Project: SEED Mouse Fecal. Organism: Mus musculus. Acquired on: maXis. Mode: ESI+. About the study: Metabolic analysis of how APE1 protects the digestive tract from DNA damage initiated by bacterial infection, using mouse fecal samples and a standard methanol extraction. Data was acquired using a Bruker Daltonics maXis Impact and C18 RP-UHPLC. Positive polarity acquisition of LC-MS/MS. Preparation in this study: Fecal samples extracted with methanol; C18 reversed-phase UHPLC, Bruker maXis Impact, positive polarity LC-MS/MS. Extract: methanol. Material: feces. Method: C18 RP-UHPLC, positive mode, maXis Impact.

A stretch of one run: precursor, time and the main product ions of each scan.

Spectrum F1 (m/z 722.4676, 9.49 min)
MZ | Abundance
117.089 | 2.8
123.041 | 4.9
137.055 | 3.4
197.077 | 3.4
209.077 | 2.6
237.106 | 2.7
255.117 | 2.8
719.698 | 2.8
719.947 | 2.9
722.465 | 100.0

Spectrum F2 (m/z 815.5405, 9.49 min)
MZ | Abundance
117.089 | 1.5
175.130 | 2.0
389.247 | 1.3
447.288 | 1.6
505.326 | 1.1
563.365 | 1.6
621.409 | 1.3
679.449 | 1.1
737.489 | 1.2
815.543 | 100.0

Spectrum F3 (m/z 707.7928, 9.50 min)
MZ | Abundance
117.090 | 2.9
123.040 | 3.2
175.133 | 2.6
181.082 | 2.7
184.071 | 9.2
197.075 | 3.1
329.150 | 2.5
403.190 | 2.2
705.361 | 1.8
707.790 | 100.0

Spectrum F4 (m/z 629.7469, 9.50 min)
MZ | Abundance
117.091 | 4.6
123.040 | 8.1
137.055 | 4.5
181.081 | 8.0
209.077 | 5.9
329.153 | 8.2
447.288 | 4.9
627.896 | 8.3
628.145 | 10.0
629.742 | 100.0

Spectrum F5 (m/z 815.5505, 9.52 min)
MZ | Abundance
117.091 | 1.4
175.132 | 1.5
389.248 | 1.4
447.291 | 1.8
505.330 | 1.3
563.372 | 1.6
621.413 | 1.4
679.456 | 1.1
737.496 | 1.3
815.549 | 100.0

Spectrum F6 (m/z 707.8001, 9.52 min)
MZ | Abundance
117.090 | 4.6
123.042 | 3.9
137.057 | 3.2
184.072 | 7.9
195.100 | 2.7
197.075 | 3.5
209.076 | 2.5
211.093 | 2.3
255.119 | 2.2
707.795 | 100.0

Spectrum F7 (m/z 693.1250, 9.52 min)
MZ | Abundance
117.091 | 3.3
123.042 | 3.8
175.133 | 2.8
181.083 | 3.1
197.078 | 3.6
209.077 | 2.3
233.173 | 2.0
255.121 | 2.3
329.156 | 3.5
693.118 | 100.0

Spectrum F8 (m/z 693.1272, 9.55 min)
MZ | Abundance
117.091 | 3.5
123.041 | 2.9
137.057 | 2.7
175.133 | 2.4
197.078 | 2.1
255.121 | 1.8
329.155 | 2.1
387.195 | 2.0
447.286 | 2.2
693.122 | 100.0

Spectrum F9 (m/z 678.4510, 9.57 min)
MZ | Abundance
99.081 | 2.7
117.090 | 3.3
123.043 | 4.3
181.083 | 2.3
209.080 | 2.3
675.430 | 7.9
675.680 | 11.1
675.933 | 9.6
676.185 | 4.6
678.446 | 100.0

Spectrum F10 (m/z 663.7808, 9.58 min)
MZ | Abundance
117.091 | 6.4
123.041 | 7.3
137.057 | 3.3
181.082 | 3.9
193.082 | 4.3
197.079 | 6.0
329.154 | 4.4
551.327 | 3.1
661.525 | 3.7
663.771 | 100.0

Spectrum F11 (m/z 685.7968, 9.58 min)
MZ | Abundance
123.041 | 100.0
175.134 | 54.4
181.083 | 42.7
195.100 | 46.0
197.078 | 48.9
209.078 | 43.7
255.119 | 52.9
329.157 | 54.3
447.287 | 67.1
505.320 | 56.8

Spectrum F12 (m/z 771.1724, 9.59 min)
MZ | Abundance
117.092 | 2.4
123.042 | 3.7
133.086 | 1.8
181.083 | 2.0
197.077 | 2.7
237.110 | 1.7
251.125 | 1.7
255.119 | 1.8
311.148 | 1.6
771.169 | 100.0

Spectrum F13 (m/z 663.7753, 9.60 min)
MZ | Abundance
117.091 | 4.2
123.040 | 4.0
137.057 | 3.5
175.132 | 3.9
181.082 | 3.4
197.080 | 3.2
329.156 | 3.0
389.252 | 2.8
447.290 | 3.0
663.771 | 100.0

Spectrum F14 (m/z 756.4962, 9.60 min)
MZ | Abundance
99.080 | 1.6
117.091 | 2.3
123.041 | 2.4
137.058 | 2.3
157.122 | 1.8
175.132 | 2.7
181.083 | 2.0
197.078 | 2.2
251.125 | 1.9
756.495 | 100.0

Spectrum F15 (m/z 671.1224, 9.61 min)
MZ | Abundance
117.091 | 86.8
123.042 | 97.8
133.085 | 68.9
137.057 | 80.9
175.132 | 80.0
181.084 | 96.3
195.098 | 79.9
329.156 | 91.8
367.213 | 74.3
389.247 | 100.0

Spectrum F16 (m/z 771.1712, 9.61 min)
MZ | Abundance
117.092 | 1.9
123.042 | 3.6
137.058 | 1.9
181.084 | 2.8
195.100 | 1.9
211.092 | 2.3
237.109 | 2.3
251.124 | 1.8
415.193 | 1.8
771.169 | 100.0

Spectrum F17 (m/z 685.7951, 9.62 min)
MZ | Abundance
117.092 | 43.4
123.042 | 100.0
137.057 | 89.3
181.083 | 69.1
197.077 | 54.6
209.079 | 49.1
255.120 | 55.6
329.156 | 66.7
447.285 | 49.9
505.330 | 42.7

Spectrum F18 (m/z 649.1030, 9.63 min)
MZ | Abundance
117.092 | 4.0
123.041 | 5.7
137.057 | 3.6
181.084 | 5.3
193.083 | 3.4
197.079 | 4.5
255.119 | 4.0
329.156 | 4.9
389.251 | 3.5
649.096 | 100.0

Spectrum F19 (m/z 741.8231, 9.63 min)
MZ | Abundance
115.075 | 1.6
117.090 | 2.4
123.042 | 2.4
133.086 | 2.0
181.083 | 2.3
193.082 | 1.5
223.094 | 1.5
255.119 | 1.7
329.160 | 1.6
741.819 | 100.0

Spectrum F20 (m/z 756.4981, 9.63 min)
MZ | Abundance
99.081 | 1.7
115.075 | 1.6
117.090 | 1.6
123.042 | 3.6
133.087 | 2.5
137.057 | 2.6
175.132 | 1.9
195.099 | 1.6
267.120 | 1.6
756.495 | 100.0

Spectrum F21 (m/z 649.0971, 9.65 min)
MZ | Abundance
117.090 | 2.6
123.043 | 4.0
181.084 | 3.1
197.079 | 3.0
255.120 | 2.5
329.155 | 4.8
505.329 | 3.1
563.366 | 2.0
647.445 | 2.1
649.095 | 100.0

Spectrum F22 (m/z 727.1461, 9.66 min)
MZ | Abundance
87.044 | 2.0
117.090 | 2.1
123.042 | 3.2
137.058 | 1.7
181.084 | 2.0
193.084 | 1.5
197.077 | 1.9
385.183 | 1.7
723.465 | 2.3
727.142 | 100.0

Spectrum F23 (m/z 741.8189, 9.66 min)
MZ | Abundance
117.090 | 2.3
123.041 | 3.3
133.086 | 1.6
137.057 | 2.5
157.122 | 1.8
197.079 | 1.7
211.093 | 1.6
237.108 | 2.1
329.155 | 1.6
741.818 | 100.0

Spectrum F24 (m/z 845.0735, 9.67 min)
MZ | Abundance
117.091 | 1.4
175.132 | 1.3
389.249 | 1.5
447.288 | 1.7
505.329 | 1.6
563.372 | 1.4
679.456 | 1.1
737.495 | 1.2
843.558 | 3.8
845.075 | 100.0

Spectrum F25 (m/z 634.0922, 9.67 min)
MZ | Abundance
123.041 | 7.7
197.078 | 3.7
264.266 | 3.2
329.153 | 7.2
447.288 | 3.3
631.403 | 13.8
631.652 | 21.1
631.902 | 15.5
632.154 | 8.8
634.085 | 100.0

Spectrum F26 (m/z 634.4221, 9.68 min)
MZ | Abundance
117.090 | 3.8
123.042 | 4.0
329.154 | 6.1
447.289 | 3.5
631.401 | 8.8
631.652 | 9.7
631.902 | 8.7
632.151 | 3.9
632.401 | 3.3
634.418 | 100.0

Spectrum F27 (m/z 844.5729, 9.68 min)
MZ | Abundance
123.041 | 1.1
175.131 | 1.1
389.247 | 1.1
447.288 | 1.9
505.328 | 1.7
563.373 | 1.4
621.411 | 1.6
679.452 | 1.3
737.493 | 1.4
844.572 | 100.0

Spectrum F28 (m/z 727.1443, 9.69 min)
MZ | Abundance
117.091 | 2.8
123.041 | 2.6
137.057 | 1.7
157.120 | 1.6
175.131 | 2.0
195.098 | 1.8
197.078 | 2.7
237.108 | 1.5
329.152 | 1.7
727.141 | 100.0

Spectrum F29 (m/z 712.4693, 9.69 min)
MZ | Abundance
115.075 | 2.3
117.091 | 4.1
123.041 | 4.0
175.132 | 2.4
195.100 | 1.5
197.076 | 1.5
209.076 | 2.3
237.107 | 1.8
255.117 | 1.6
712.465 | 100.0

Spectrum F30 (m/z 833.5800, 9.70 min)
MZ | Abundance
117.090 | 85.9
175.131 | 83.6
389.248 | 91.1
447.289 | 100.0
505.331 | 88.3
563.370 | 94.3
621.411 | 88.8
679.456 | 95.8
737.492 | 71.3
795.534 | 54.8

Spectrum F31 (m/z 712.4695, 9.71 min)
MZ | Abundance
117.091 | 2.5
123.041 | 2.8
137.057 | 2.1
175.132 | 1.8
197.077 | 2.6
209.077 | 2.1
237.107 | 1.7
255.119 | 1.7
329.153 | 1.9
712.467 | 100.0

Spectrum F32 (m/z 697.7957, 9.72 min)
MZ | Abundance
108.086 | 1.9
117.091 | 3.3
123.042 | 3.2
133.085 | 1.8
137.057 | 2.6
175.132 | 2.3
181.082 | 2.1
193.082 | 1.9
209.078 | 2.8
697.792 | 100.0

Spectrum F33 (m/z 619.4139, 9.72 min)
MZ | Abundance
331.954 | 9.5
393.969 | 16.1
415.970 | 12.8
455.984 | 14.4
475.989 | 22.1
477.986 | 39.3
540.000 | 96.8
541.003 | 9.5
558.012 | 28.3
619.409 | 100.0

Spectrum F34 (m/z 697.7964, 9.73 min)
MZ | Abundance
117.091 | 2.7
123.042 | 3.1
133.086 | 1.5
197.078 | 1.5
237.111 | 1.9
255.118 | 2.1
329.157 | 1.8
389.251 | 1.8
447.284 | 1.6
697.794 | 100.0

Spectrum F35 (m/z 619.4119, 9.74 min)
MZ | Abundance
331.953 | 8.6
393.971 | 15.8
413.975 | 14.7
415.971 | 12.6
455.985 | 16.9
475.992 | 16.7
477.986 | 38.0
540.003 | 100.0
558.014 | 29.2
619.410 | 87.1

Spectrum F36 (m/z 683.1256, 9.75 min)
MZ | Abundance
115.075 | 2.5
117.091 | 4.3
123.041 | 5.7
137.057 | 3.8
175.133 | 2.8
181.085 | 2.5
679.438 | 4.4
679.686 | 5.9
679.935 | 3.6
683.118 | 100.0

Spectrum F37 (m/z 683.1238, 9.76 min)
MZ | Abundance
87.044 | 2.2
117.091 | 2.9
123.043 | 5.0
175.133 | 1.9
197.078 | 3.1
421.240 | 1.8
679.436 | 2.7
679.687 | 3.5
679.938 | 2.3
683.120 | 100.0

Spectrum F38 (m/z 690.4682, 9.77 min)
MZ | Abundance
117.091 | 100.0
123.041 | 81.8
137.058 | 64.5
181.083 | 45.3
195.099 | 46.9
255.119 | 58.0
329.155 | 68.4
385.180 | 45.1
483.297 | 51.2
687.552 | 45.3

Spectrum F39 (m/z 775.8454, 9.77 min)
MZ | Abundance
99.081 | 1.2
115.075 | 1.3
117.092 | 2.4
123.042 | 2.2
133.086 | 1.8
181.084 | 1.5
197.079 | 2.1
209.080 | 1.2
255.120 | 1.6
775.843 | 100.0

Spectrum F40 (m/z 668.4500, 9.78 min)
MZ | Abundance
115.075 | 2.7
117.092 | 3.8
123.042 | 5.7
137.058 | 2.9
175.133 | 4.2
181.084 | 4.3
197.078 | 2.7
237.109 | 3.2
251.127 | 2.7
668.443 | 100.0

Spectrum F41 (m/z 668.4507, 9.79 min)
MZ | Abundance
117.091 | 4.6
123.042 | 4.0
137.058 | 2.8
175.132 | 3.1
181.085 | 2.6
197.079 | 2.7
209.078 | 2.8
237.111 | 2.4
329.158 | 2.5
668.445 | 100.0

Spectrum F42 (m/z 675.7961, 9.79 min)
MZ | Abundance
117.092 | 78.4
123.042 | 100.0
137.058 | 46.8
175.134 | 53.2
197.079 | 57.4
329.155 | 64.7
432.269 | 50.0
447.289 | 57.9
461.287 | 47.0
490.308 | 48.2

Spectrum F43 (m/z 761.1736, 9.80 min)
MZ | Abundance
99.081 | 1.3
117.092 | 1.5
123.042 | 1.9
133.086 | 1.5
175.134 | 1.4
177.113 | 1.2
195.100 | 1.3
237.111 | 1.4
255.119 | 1.3
761.171 | 100.0

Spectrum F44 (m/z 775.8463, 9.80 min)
MZ | Abundance
117.092 | 1.7
123.041 | 2.4
137.059 | 2.2
175.134 | 2.0
181.085 | 1.6
197.080 | 2.3
267.120 | 1.4
329.158 | 1.4
403.192 | 1.5
775.846 | 100.0

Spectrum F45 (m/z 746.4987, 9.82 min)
MZ | Abundance
117.093 | 2.8
123.042 | 2.9
133.087 | 1.4
137.059 | 2.0
195.102 | 1.9
197.080 | 2.6
255.121 | 2.2
385.185 | 1.5
387.199 | 1.5
746.497 | 100.0

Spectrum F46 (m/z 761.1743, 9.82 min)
MZ | Abundance
117.092 | 2.0
123.042 | 2.6
133.087 | 1.2
137.058 | 1.4
175.132 | 1.3
195.101 | 1.4
197.080 | 1.8
255.120 | 1.6
385.190 | 1.2
761.172 | 100.0

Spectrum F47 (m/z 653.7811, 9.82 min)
MZ | Abundance
115.076 | 3.0
117.092 | 5.6
123.043 | 5.1
175.133 | 3.6
181.086 | 2.6
195.101 | 2.7
197.078 | 3.0
389.250 | 2.9
447.293 | 3.5
653.772 | 100.0

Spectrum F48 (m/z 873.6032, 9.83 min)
MZ | Abundance
117.091 | 1.6
175.134 | 1.3
447.293 | 1.5
505.337 | 1.9
563.378 | 1.8
621.418 | 1.9
679.460 | 1.7
737.501 | 1.2
795.549 | 1.2
873.602 | 100.0

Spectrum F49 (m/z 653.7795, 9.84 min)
MZ | Abundance
117.093 | 2.5
123.044 | 3.0
137.059 | 2.3
175.135 | 2.3
197.081 | 2.1
329.161 | 2.2
389.252 | 2.6
447.293 | 2.4
505.339 | 2.1
653.774 | 100.0

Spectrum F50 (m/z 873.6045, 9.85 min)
MZ | Abundance
117.093 | 1.2
389.252 | 1.2
447.294 | 1.5
505.337 | 1.9
563.378 | 1.6
621.420 | 1.4
679.466 | 1.4
737.503 | 1.2
795.549 | 1.2
873.605 | 100.0

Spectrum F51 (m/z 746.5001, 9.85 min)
MZ | Abundance
117.092 | 1.4
123.042 | 2.1
175.134 | 1.6
195.099 | 1.4
197.082 | 1.3
255.122 | 1.4
271.119 | 1.3
329.159 | 1.3
369.191 | 1.1
746.499 | 100.0

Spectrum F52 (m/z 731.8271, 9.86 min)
MZ | Abundance
99.081 | 1.8
117.092 | 1.8
123.043 | 1.8
137.058 | 1.8
175.135 | 2.1
197.079 | 1.7
237.111 | 1.6
255.122 | 1.6
329.158 | 1.6
731.823 | 100.0

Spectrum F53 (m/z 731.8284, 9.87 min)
MZ | Abundance
117.093 | 2.0
123.042 | 2.1
133.088 | 1.1
157.125 | 1.2
175.135 | 1.7
197.080 | 1.6
237.114 | 1.3
255.123 | 1.2
329.157 | 1.5
731.826 | 100.0

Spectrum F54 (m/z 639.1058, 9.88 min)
MZ | Abundance
117.092 | 3.6
123.043 | 4.5
137.059 | 2.8
197.081 | 3.6
209.081 | 2.8
255.124 | 2.8
267.125 | 2.6
389.254 | 2.6
635.669 | 4.1
639.102 | 100.0

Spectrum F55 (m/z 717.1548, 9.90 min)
MZ | Abundance
117.093 | 2.1
123.043 | 2.7
137.060 | 1.4
175.136 | 1.4
181.086 | 1.3
255.125 | 1.7
329.160 | 1.3
715.469 | 4.6
715.589 | 1.7
717.152 | 100.0

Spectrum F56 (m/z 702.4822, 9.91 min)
MZ | Abundance
117.093 | 3.4
123.043 | 4.9
175.135 | 2.6
181.087 | 3.1
184.076 | 3.6
197.080 | 3.3
209.082 | 2.6
255.124 | 3.4
329.160 | 2.7
702.477 | 100.0

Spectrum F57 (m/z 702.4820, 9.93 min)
MZ | Abundance
115.078 | 1.9
117.092 | 2.3
123.044 | 2.9
157.125 | 2.0
175.136 | 1.9
184.075 | 1.9
195.102 | 2.2
197.081 | 2.3
329.159 | 1.9
702.479 | 100.0

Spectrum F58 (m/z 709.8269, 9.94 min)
MZ | Abundance
117.093 | 100.0
123.044 | 86.5
175.135 | 72.1
396.250 | 66.1
425.267 | 80.4
438.293 | 59.3
447.299 | 77.4
454.287 | 63.3
483.315 | 57.6
505.335 | 57.8

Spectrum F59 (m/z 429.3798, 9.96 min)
MZ | Abundance
123.044 | 9.7
137.099 | 10.2
149.099 | 11.0
163.115 | 20.9
165.094 | 100.0
177.094 | 17.2
191.111 | 13.3
205.125 | 17.0
219.141 | 9.8
429.378 | 15.1

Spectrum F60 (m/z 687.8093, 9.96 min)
MZ | Abundance
99.083 | 2.0
117.094 | 2.4
123.044 | 3.6
175.136 | 2.5
181.087 | 2.2
197.081 | 2.6
329.162 | 3.2
685.442 | 2.2
685.583 | 3.5
687.804 | 100.0

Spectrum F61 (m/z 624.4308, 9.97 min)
MZ | Abundance
393.977 | 2.0
455.994 | 2.1
476.000 | 2.9
477.996 | 4.2
540.013 | 11.1
558.025 | 3.7
622.037 | 100.0
624.429 | 14.7

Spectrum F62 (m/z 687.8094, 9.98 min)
MZ | Abundance
115.078 | 1.7
117.094 | 1.7
123.044 | 2.5
181.088 | 1.6
209.082 | 1.8
329.164 | 1.8
447.301 | 2.4
505.343 | 1.7
685.578 | 2.3
687.806 | 100.0

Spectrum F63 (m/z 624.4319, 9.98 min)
MZ | Abundance
393.977 | 2.6
476.003 | 2.9
477.997 | 4.6
540.015 | 12.6
558.026 | 4.4
622.039 | 100.0
624.432 | 14.8

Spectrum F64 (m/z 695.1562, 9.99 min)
MZ | Abundance
117.094 | 74.5
209.084 | 48.8
389.260 | 67.3
403.254 | 64.3
432.277 | 63.5
447.302 | 74.3
461.301 | 74.1
490.319 | 61.7
505.344 | 52.5
693.459 | 100.0

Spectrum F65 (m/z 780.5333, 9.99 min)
MZ | Abundance
117.094 | 2.1
123.045 | 2.0
175.136 | 1.1
181.086 | 1.3
193.088 | 1.0
197.083 | 1.3
209.084 | 0.9
329.163 | 1.1
403.198 | 1.1
780.531 | 100.0

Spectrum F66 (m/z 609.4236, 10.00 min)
MZ | Abundance
123.045 | 4.9
137.060 | 2.2
181.088 | 2.4
195.103 | 2.2
197.080 | 2.6
237.114 | 2.8
389.259 | 2.7
447.303 | 2.3
505.342 | 2.8
609.421 | 100.0

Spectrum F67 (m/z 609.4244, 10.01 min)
MZ | Abundance
117.094 | 1.8
123.045 | 4.4
137.061 | 2.4
181.088 | 3.2
197.083 | 1.9
237.115 | 1.8
255.126 | 1.9
447.302 | 1.8
505.345 | 2.2
609.423 | 100.0

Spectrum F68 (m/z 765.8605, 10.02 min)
MZ | Abundance
117.094 | 1.5
123.045 | 1.8
133.088 | 1.2
137.061 | 0.9
197.082 | 1.3
255.125 | 0.9
763.258 | 1.3
763.513 | 1.4
763.758 | 1.0
765.857 | 100.0

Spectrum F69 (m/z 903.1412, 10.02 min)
MZ | Abundance
389.257 | 1.3
447.304 | 1.4
505.343 | 1.4
563.387 | 1.3
621.430 | 1.5
737.512 | 1.7
795.560 | 1.6
843.909 | 1.9
901.631 | 3.9
903.141 | 100.0

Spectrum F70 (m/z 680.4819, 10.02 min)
MZ | Abundance
117.094 | 82.0
123.044 | 74.2
137.061 | 91.1
175.137 | 66.4
197.083 | 96.5
381.243 | 65.3
389.261 | 74.6
439.287 | 100.0
447.302 | 75.0
526.350 | 63.8

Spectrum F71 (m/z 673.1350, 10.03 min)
MZ | Abundance
117.094 | 2.2
123.044 | 2.6
181.086 | 1.5
329.165 | 1.5
389.260 | 1.8
446.294 | 1.4
447.305 | 1.8
671.446 | 3.6
671.566 | 1.4
673.132 | 100.0

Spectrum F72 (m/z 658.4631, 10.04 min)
MZ | Abundance
87.047 | 2.4
117.093 | 3.3
123.045 | 4.3
175.138 | 2.8
181.087 | 2.6
209.084 | 2.5
329.165 | 2.6
447.303 | 2.7
656.685 | 3.2
658.456 | 100.0

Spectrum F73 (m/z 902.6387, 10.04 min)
MZ | Abundance
117.094 | 1.7
447.303 | 1.5
505.345 | 1.8
563.385 | 1.8
621.431 | 1.6
679.473 | 2.0
843.575 | 2.0
843.906 | 2.2
844.244 | 2.5
902.639 | 100.0

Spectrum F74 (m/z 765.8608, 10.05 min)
MZ | Abundance
99.084 | 1.1
115.078 | 1.4
117.094 | 2.0
123.045 | 1.4
133.090 | 1.1
197.082 | 1.1
255.128 | 1.1
447.301 | 1.3
679.470 | 1.2
765.859 | 100.0

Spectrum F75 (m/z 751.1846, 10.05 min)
MZ | Abundance
89.063 | 0.9
117.094 | 1.0
123.046 | 1.3
133.089 | 0.9
175.136 | 1.3
197.083 | 0.9
233.180 | 0.9
255.123 | 1.0
329.166 | 1.0
751.182 | 100.0

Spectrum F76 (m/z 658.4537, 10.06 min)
MZ | Abundance
117.093 | 3.0
123.043 | 2.6
175.135 | 1.7
197.081 | 2.2
209.081 | 2.4
255.127 | 1.9
329.163 | 2.3
447.299 | 2.2
655.567 | 1.9
658.452 | 100.0

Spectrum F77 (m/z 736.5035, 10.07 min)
MZ | Abundance
115.077 | 1.1
117.094 | 2.1
123.044 | 2.2
137.059 | 1.1
175.134 | 1.4
181.087 | 1.0
197.082 | 1.2
483.313 | 1.0
505.339 | 0.9
736.501 | 100.0

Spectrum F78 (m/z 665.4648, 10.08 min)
MZ | Abundance
117.093 | 80.5
123.043 | 76.7
137.060 | 75.6
175.135 | 60.5
181.086 | 64.4
193.087 | 68.2
329.162 | 100.0
405.255 | 68.6
409.270 | 84.5
447.295 | 66.4

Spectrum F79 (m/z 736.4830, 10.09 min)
MZ | Abundance
99.079 | 0.9
117.089 | 1.6
123.040 | 1.6
137.056 | 1.3
175.133 | 1.2
197.076 | 1.3
389.246 | 1.0
621.406 | 0.9
679.449 | 0.9
736.481 | 100.0

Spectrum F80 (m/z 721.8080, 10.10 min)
MZ | Abundance
115.074 | 1.6
117.090 | 2.4
123.042 | 1.4
197.076 | 2.0
718.953 | 5.2
719.204 | 8.0
719.456 | 7.2
719.707 | 4.8
719.957 | 2.9
721.806 | 100.0

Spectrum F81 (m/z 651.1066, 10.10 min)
MZ | Abundance
123.041 | 35.3
197.076 | 22.5
329.151 | 24.3
361.213 | 20.9
389.246 | 21.7
409.263 | 20.9
453.284 | 21.0
482.307 | 23.2
537.270 | 23.7
649.412 | 100.0

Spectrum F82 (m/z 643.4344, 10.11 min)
MZ | Abundance
123.040 | 100.0
137.056 | 56.7
181.080 | 48.0
197.076 | 47.7
209.078 | 54.6
237.108 | 40.8
255.116 | 42.7
329.153 | 53.3
341.151 | 37.1
641.504 | 40.7

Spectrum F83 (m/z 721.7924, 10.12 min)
MZ | Abundance
117.087 | 1.5
123.038 | 1.5
255.112 | 1.3
389.240 | 1.4
447.273 | 1.3
718.938 | 4.0
719.191 | 4.9
719.441 | 5.1
719.689 | 2.7
721.790 | 100.0

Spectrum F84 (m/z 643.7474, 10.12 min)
MZ | Abundance
117.085 | 2.4
123.038 | 3.5
137.053 | 2.7
181.077 | 2.1
197.073 | 2.6
209.071 | 2.4
255.111 | 2.3
329.145 | 4.3
389.237 | 2.2
643.744 | 100.0

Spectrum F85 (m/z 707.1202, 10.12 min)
MZ | Abundance
115.071 | 1.9
123.038 | 2.5
137.053 | 2.1
175.127 | 2.0
181.079 | 1.8
197.071 | 1.9
233.167 | 1.8
329.150 | 2.0
387.191 | 1.9
707.115 | 100.0

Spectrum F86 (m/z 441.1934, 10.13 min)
MZ | Abundance
123.037 | 100.0
177.083 | 33.3
181.077 | 56.4
193.078 | 42.7
197.072 | 54.0
209.071 | 40.9
235.123 | 38.6
237.101 | 57.0
253.096 | 35.1
255.111 | 42.5

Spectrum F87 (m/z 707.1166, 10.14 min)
MZ | Abundance
108.082 | 1.4
115.072 | 1.5
117.087 | 2.3
123.037 | 2.4
137.054 | 1.5
197.071 | 2.2
329.145 | 1.5
389.235 | 1.6
447.275 | 1.9
707.114 | 100.0

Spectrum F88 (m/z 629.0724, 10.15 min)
MZ | Abundance
117.087 | 3.5
123.038 | 6.6
137.053 | 4.0
181.077 | 3.5
237.103 | 3.4
329.146 | 5.6
447.277 | 4.8
627.383 | 9.7
627.507 | 4.8
629.068 | 100.0

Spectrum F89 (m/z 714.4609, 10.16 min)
MZ | Abundance
117.087 | 100.0
123.037 | 84.8
175.127 | 66.6
380.230 | 56.3
389.236 | 58.0
432.252 | 67.1
447.274 | 55.9
461.274 | 71.4
490.293 | 91.8
519.310 | 68.5

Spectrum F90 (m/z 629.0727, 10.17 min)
MZ | Abundance
123.038 | 3.9
137.053 | 2.3
329.147 | 2.8
389.237 | 3.0
447.279 | 2.9
505.317 | 2.9
621.395 | 2.3
627.386 | 4.2
627.508 | 4.3
629.069 | 100.0

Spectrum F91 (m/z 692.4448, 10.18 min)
MZ | Abundance
115.071 | 1.8
117.088 | 3.6
123.038 | 3.5
137.053 | 1.8
157.118 | 1.8
197.071 | 2.1
255.113 | 2.0
329.148 | 3.0
447.277 | 2.2
692.442 | 100.0

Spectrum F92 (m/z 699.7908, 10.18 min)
MZ | Abundance
117.088 | 30.7
123.038 | 36.1
197.072 | 31.1
381.223 | 30.8
439.264 | 32.4
468.283 | 48.8
696.927 | 78.9
697.180 | 100.0
697.431 | 93.8
697.680 | 49.1

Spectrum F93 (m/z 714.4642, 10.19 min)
MZ | Abundance
117.088 | 100.0
123.038 | 88.1
137.054 | 69.3
329.148 | 83.5
389.239 | 78.3
403.234 | 85.6
447.276 | 89.1
461.272 | 76.8
519.316 | 80.4
692.439 | 83.7

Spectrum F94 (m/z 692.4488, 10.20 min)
MZ | Abundance
99.078 | 1.0
117.089 | 2.5
123.039 | 1.8
157.119 | 1.3
175.129 | 1.6
329.149 | 1.3
389.242 | 1.1
447.278 | 1.7
505.322 | 1.3
692.447 | 100.0

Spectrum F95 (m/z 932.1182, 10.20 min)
MZ | Abundance
175.128 | 1.5
447.281 | 1.5
563.360 | 1.8
621.403 | 1.9
679.440 | 1.6
737.484 | 1.5
877.558 | 1.7
877.887 | 2.7
930.612 | 4.1
932.118 | 100.0

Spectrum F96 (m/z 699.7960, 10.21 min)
MZ | Abundance
117.088 | 58.4
123.039 | 52.4
137.054 | 42.3
410.248 | 42.7
439.265 | 57.7
468.287 | 56.6
497.304 | 50.0
696.932 | 51.7
697.182 | 86.7
697.434 | 100.0

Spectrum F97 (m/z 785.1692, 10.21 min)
MZ | Abundance
117.088 | 1.5
123.039 | 1.6
137.054 | 1.2
157.118 | 0.9
175.131 | 0.9
181.080 | 1.4
193.080 | 1.0
197.074 | 1.3
783.614 | 0.8
785.168 | 100.0

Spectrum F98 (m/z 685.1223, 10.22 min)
MZ | Abundance
117.089 | 82.4
123.039 | 100.0
175.128 | 61.9
197.074 | 78.6
438.277 | 62.3
446.273 | 72.6
447.277 | 65.9
467.294 | 58.0
504.309 | 65.0
533.333 | 64.2

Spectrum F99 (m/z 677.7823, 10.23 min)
MZ | Abundance
99.079 | 2.3
117.090 | 2.8
123.040 | 2.9
447.282 | 2.2
674.926 | 11.9
675.178 | 15.9
675.428 | 12.8
675.678 | 7.7
675.930 | 3.3
677.778 | 100.0

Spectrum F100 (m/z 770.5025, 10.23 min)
MZ | Abundance
99.079 | 1.0
117.088 | 1.1
123.040 | 1.3
175.130 | 1.0
193.080 | 0.9
197.075 | 0.9
233.171 | 0.9
447.277 | 0.9
767.486 | 1.0
770.501 | 100.0

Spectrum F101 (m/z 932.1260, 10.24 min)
MZ | Abundance
117.089 | 1.3
505.323 | 1.4
621.409 | 1.4
679.444 | 1.5
737.489 | 1.7
877.568 | 2.2
877.900 | 2.0
878.234 | 2.3
930.621 | 1.5
932.126 | 100.0

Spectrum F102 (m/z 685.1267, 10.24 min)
MZ | Abundance
117.090 | 79.8
123.041 | 100.0
137.056 | 71.1
255.117 | 68.9
409.258 | 67.5
438.279 | 72.5
446.277 | 88.7
447.284 | 69.6
475.296 | 85.0
504.317 | 67.3

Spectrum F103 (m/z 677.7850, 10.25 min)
MZ | Abundance
117.090 | 1.6
123.041 | 1.6
447.289 | 1.6
563.368 | 1.5
674.932 | 4.2
675.181 | 5.9
675.432 | 5.7
675.681 | 2.7
675.936 | 1.3
677.783 | 100.0

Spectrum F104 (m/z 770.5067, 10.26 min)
MZ | Abundance
99.080 | 0.8
117.089 | 1.1
123.040 | 1.4
175.131 | 0.9
237.107 | 0.8
447.282 | 1.0
563.361 | 1.0
737.487 | 1.2
755.483 | 0.9
770.505 | 100.0

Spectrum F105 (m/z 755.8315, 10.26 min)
MZ | Abundance
115.075 | 0.9
117.090 | 1.6
123.042 | 1.4
137.058 | 0.9
157.121 | 1.0
175.132 | 0.9
209.075 | 1.0
211.093 | 1.0
329.154 | 0.9
755.831 | 100.0

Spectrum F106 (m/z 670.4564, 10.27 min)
MZ | Abundance
117.090 | 80.7
123.041 | 100.0
181.082 | 62.3
329.154 | 82.0
395.245 | 65.3
409.261 | 83.5
419.257 | 67.2
424.266 | 86.5
453.287 | 77.7
482.308 | 67.3

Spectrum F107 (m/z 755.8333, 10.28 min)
MZ | Abundance
99.080 | 0.8
117.090 | 1.1
123.041 | 1.4
137.057 | 1.1
157.121 | 0.8
175.133 | 0.9
197.077 | 0.8
447.286 | 1.0
621.411 | 0.8
755.832 | 100.0

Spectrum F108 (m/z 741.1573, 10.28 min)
MZ | Abundance
117.090 | 1.4
123.042 | 2.1
137.057 | 1.1
175.131 | 1.5
195.099 | 1.0
197.078 | 0.9
255.120 | 1.2
329.155 | 1.2
692.459 | 1.0
741.157 | 100.0

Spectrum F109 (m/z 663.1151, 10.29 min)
MZ | Abundance
117.091 | 3.0
123.041 | 3.4
137.056 | 2.0
181.083 | 2.0
197.078 | 2.1
329.154 | 1.8
389.247 | 2.1
447.289 | 2.0
505.331 | 1.8
663.109 | 100.0

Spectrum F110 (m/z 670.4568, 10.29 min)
MZ | Abundance
123.041 | 100.0
175.132 | 49.4
209.078 | 52.8
255.118 | 52.3
329.154 | 65.9
395.249 | 49.6
409.263 | 49.3
419.259 | 50.5
424.263 | 64.7
453.286 | 70.2

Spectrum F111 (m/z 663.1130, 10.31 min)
MZ | Abundance
123.042 | 2.2
137.057 | 1.6
181.082 | 1.4
329.154 | 1.8
389.247 | 1.5
433.274 | 1.2
447.291 | 1.9
505.327 | 1.7
621.414 | 1.3
663.110 | 100.0

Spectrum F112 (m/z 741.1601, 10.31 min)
MZ | Abundance
117.091 | 1.3
123.040 | 1.0
175.132 | 1.6
181.083 | 0.8
233.172 | 0.7
255.117 | 0.9
447.285 | 0.8
679.451 | 1.0
737.493 | 0.9
741.158 | 100.0

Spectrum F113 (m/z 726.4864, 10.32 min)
MZ | Abundance
117.091 | 1.7
123.042 | 2.5
137.057 | 1.6
175.131 | 1.3
197.078 | 1.3
722.711 | 2.6
722.965 | 5.8
723.217 | 5.2
723.469 | 2.1
726.482 | 100.0

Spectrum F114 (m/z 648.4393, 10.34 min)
MZ | Abundance
123.041 | 2.1
181.082 | 1.7
197.080 | 1.9
255.119 | 2.2
329.156 | 2.5
409.262 | 1.9
447.289 | 2.7
505.328 | 2.3
563.373 | 1.7
648.435 | 100.0

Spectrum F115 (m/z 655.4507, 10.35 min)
MZ | Abundance
117.091 | 31.5
123.040 | 38.6
181.083 | 31.1
409.264 | 31.9
447.295 | 30.4
460.299 | 36.7
652.920 | 73.5
653.170 | 100.0
653.424 | 78.7
653.675 | 42.8

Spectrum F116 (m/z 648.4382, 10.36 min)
MZ | Abundance
123.043 | 1.6
329.157 | 2.0
389.250 | 1.6
409.266 | 1.7
438.286 | 1.8
447.293 | 2.5
467.310 | 1.5
563.373 | 1.8
621.416 | 2.2
648.437 | 100.0

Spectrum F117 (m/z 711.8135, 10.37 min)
MZ | Abundance
117.092 | 1.8
123.042 | 1.6
175.132 | 1.2
209.079 | 1.4
255.120 | 1.1
329.159 | 1.4
446.286 | 1.3
447.292 | 1.6
621.414 | 1.1
711.810 | 100.0

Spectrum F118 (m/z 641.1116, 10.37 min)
MZ | Abundance
117.091 | 54.2
123.043 | 53.2
380.244 | 63.3
389.251 | 93.4
409.265 | 97.0
438.287 | 100.0
447.291 | 88.2
467.309 | 75.9
496.325 | 52.9
505.335 | 58.4
